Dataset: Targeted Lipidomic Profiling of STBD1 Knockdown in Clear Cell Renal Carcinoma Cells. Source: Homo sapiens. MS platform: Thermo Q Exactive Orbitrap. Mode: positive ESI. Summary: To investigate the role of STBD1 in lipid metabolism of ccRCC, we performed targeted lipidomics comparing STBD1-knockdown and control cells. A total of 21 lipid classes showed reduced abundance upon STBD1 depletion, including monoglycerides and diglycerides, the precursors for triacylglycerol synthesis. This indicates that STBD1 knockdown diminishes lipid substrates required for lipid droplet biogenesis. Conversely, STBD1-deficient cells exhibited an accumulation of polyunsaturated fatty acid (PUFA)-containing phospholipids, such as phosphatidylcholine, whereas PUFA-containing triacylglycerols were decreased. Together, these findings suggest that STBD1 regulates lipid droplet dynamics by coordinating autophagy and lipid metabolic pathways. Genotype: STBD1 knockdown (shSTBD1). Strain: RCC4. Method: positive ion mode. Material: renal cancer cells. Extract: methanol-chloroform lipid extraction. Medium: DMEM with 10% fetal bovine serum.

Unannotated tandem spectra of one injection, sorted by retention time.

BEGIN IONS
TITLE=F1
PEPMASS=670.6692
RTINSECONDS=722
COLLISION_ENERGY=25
148.0758 100
523.5994 53
149.0791 21
522.5960 13
207.2453 7
541.2552 6
89.0114 6
83.8899 5
END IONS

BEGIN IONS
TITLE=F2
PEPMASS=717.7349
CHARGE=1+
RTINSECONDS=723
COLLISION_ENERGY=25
125.1076 100
593.6348 93
717.7363 14
674.6935 6
522.5965 6
84.0816 4
END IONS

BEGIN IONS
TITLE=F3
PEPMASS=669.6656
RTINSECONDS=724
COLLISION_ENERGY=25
148.0758 100
522.5973 66
END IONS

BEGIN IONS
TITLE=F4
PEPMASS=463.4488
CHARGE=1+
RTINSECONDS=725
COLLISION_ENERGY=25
463.4487 100
115.8648 1
115.8572 1
88.1124 1
229.1573 1
END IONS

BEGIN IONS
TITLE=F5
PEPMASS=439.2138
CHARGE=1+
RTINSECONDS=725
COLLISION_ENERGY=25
102.1283 100
88.1127 41
97.4791 16
97.4857 15
228.3020 7
230.5244 7
322.5231 6
92.6389 6
244.0247 5
166.3391 5
END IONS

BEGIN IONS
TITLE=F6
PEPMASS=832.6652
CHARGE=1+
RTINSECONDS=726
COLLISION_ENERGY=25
832.6642 100
208.1705 1
184.0736 1
END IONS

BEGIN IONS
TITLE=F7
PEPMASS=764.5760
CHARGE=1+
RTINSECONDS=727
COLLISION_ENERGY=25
102.1283 100
END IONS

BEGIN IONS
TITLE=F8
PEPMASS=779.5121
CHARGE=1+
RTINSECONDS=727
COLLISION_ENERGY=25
779.5101 100
655.6172 1
500.8138 1
475.5233 1
219.7524 1
END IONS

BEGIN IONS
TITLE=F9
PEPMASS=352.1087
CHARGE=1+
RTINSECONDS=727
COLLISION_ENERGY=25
102.1283 100
END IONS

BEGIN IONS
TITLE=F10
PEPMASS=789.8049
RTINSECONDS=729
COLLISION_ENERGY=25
184.0736 100
789.8041 13
86.0971 5
END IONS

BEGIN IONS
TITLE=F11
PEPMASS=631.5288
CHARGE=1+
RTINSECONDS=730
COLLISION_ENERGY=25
631.5277 100
262.2525 12
263.2563 11
265.2726 4
252.9902 3
283.9171 2
251.2567 2
189.0836 2
244.8976 2
END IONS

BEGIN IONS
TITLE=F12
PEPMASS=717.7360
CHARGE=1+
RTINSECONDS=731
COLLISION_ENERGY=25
593.6351 100
125.1077 93
717.7376 18
674.6890 8
522.5951 6
196.1447 5
84.0816 5
END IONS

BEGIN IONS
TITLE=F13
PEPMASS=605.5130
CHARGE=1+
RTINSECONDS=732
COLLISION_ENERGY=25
605.5123 100
97.4848 19
95.0862 7
85.1020 6
91.4277 5
END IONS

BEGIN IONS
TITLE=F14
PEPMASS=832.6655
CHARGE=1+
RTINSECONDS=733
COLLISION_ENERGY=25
832.6646 100
184.0734 8
213.7680 1
419.9215 1
164.0097 1
131.1321 1
END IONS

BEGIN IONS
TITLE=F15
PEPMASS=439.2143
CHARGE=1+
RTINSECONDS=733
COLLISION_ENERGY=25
102.1284 100
88.1128 46
200.2579 7
242.7888 6
END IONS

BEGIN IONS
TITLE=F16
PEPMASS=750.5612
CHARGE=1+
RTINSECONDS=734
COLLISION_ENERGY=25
88.1127 100
184.0744 20
579.1924 7
579.2878 6
185.0781 4
END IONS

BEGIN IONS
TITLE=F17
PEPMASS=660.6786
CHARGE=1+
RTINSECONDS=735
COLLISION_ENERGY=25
660.6773 100
139.0869 16
522.5977 8
534.5984 4
591.6180 1
111.0924 1
165.1734 1
296.3319 1
165.1581 1
END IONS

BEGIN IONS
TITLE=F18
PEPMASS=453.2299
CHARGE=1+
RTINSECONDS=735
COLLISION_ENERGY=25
102.1283 100
END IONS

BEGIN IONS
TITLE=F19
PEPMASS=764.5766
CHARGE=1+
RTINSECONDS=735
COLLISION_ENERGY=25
102.1283 100
END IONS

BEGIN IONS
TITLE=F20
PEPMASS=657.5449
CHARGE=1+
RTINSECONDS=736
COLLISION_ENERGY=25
657.5428 100
564.7117 5
144.1877 4
236.0505 3
END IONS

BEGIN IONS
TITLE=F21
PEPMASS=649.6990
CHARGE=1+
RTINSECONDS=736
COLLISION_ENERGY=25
649.6973 100
128.1074 34
522.5975 23
579.2260 18
209.0049 5
325.9240 4
END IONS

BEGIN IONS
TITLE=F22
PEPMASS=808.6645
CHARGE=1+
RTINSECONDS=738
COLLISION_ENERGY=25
808.6646 100
184.0735 3
202.1711 2
146.9822 1
202.1507 1
END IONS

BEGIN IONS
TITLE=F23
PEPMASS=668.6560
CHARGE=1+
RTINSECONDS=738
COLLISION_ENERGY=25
668.6506 100
384.3840 37
311.2944 32
402.3919 3
79.0936 2
179.9357 2
384.3373 2
END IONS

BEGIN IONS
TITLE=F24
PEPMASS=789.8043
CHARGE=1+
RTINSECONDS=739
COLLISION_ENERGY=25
184.0735 100
789.8039 46
185.0770 7
207.1604 6
565.6450 5
123.0918 5
END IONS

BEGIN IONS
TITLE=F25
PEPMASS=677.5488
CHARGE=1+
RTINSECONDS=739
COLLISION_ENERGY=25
677.5490 100
579.2008 9
579.2820 3
317.9524 3
END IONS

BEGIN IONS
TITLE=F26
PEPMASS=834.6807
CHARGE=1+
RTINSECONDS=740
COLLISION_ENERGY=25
834.6801 100
834.3523 1
835.0109 1
834.4182 1
834.9354 1
END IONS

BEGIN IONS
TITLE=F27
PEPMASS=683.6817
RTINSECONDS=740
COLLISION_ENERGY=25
683.6821 100
162.0915 44
522.5986 16
75.9645 6
359.0273 5
565.8126 3
239.0955 3
75.9605 3
339.3248 3
478.5040 3
END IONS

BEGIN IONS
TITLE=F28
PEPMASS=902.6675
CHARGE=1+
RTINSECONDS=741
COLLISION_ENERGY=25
834.6808 100
902.6678 25
184.0745 13
280.7772 7
670.6888 7
636.2950 6
659.5483 6
364.1699 6
202.2313 6
108.9510 5
END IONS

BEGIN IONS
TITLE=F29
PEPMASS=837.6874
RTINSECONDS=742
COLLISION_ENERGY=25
837.6890 100
654.6170 23
778.6069 20
357.0688 15
356.0744 9
184.0740 9
358.0709 9
86.0973 9
146.9824 8
91.0582 8
END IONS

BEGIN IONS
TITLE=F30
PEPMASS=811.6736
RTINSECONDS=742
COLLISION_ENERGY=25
811.6694 100
184.0744 6
146.9820 5
752.5989 4
628.6039 4
86.0973 2
164.9088 2
365.8638 2
77.9084 2
102.9947 1
END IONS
